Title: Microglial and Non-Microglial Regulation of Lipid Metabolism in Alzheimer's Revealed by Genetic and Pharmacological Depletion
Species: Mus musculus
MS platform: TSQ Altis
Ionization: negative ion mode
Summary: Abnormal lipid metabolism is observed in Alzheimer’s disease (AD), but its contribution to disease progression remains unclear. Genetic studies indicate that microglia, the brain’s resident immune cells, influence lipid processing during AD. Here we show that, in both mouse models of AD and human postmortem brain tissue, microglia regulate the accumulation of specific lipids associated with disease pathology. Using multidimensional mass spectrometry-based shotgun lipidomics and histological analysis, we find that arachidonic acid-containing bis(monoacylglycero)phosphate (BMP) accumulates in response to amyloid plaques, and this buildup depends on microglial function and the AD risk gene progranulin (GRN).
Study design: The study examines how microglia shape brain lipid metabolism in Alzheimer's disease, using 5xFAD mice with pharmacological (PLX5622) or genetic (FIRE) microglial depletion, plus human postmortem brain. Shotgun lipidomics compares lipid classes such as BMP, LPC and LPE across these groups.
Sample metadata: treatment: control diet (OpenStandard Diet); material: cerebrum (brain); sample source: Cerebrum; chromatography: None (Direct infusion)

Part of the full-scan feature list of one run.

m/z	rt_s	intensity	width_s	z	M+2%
988.7	2	5.0e4	6	-	-
933.5	2	4.5e4	6	-	-
972.4	2	4.2e4	4	-	-
600.4	3	4.6e4	10	-	-
860.2	3	3.7e4	6	-	-
703.9	3	3.3e4	3	-	-
978.8	3	2.7e4	4	-	-
743.9	4	6.3e4	4	-	-
877.9	4	4.9e4	6	-	-
942.3	4	4.6e4	4	-	-
702.9	4	4.3e4	6	-	-
825.0	5	6.1e4	4	-	-
832.8	6	5.8e4	18	-	-
813.8	6	5.1e4	7	-	-
661.9	6	4.8e4	6	-	-
772.1	6	6.2e4	7	-	-
692.2	6	5.1e4	7	-	-
649.1	6	4.9e4	7	-	-
998.9	6	3.3e4	16	-	-
943.0	6	3.0e4	5	-	-
682.7	7	6.8e4	9	-	-
787.4	7	5.9e4	9	-	-
739.4	7	5.7e4	12	-	-
920.3	7	5.7e4	6	-	-
926.5	7	5.2e4	3	-	-
624.4	7	4.9e4	9	-	-
621.5	7	4.6e4	4	-	-
627.8	7	3.6e4	5	-	-
660.8	8	6.5e4	11	-	-
753.1	8	6.2e4	14	-	-
846.1	8	5.8e4	5	-	-
620.5	8	5.8e4	3	-	-
929.6	8	4.9e4	11	-	-
611.5	8	4.9e4	6	-	-
870.8	8	3.8e4	8	-	-
738.4	9	6.1e4	6	-	-
646.8	9	5.8e4	11	-	-
642.1	9	5.7e4	9	-	-
945.0	9	5.4e4	10	-	-
634.2	9	5.4e4	7	-	-
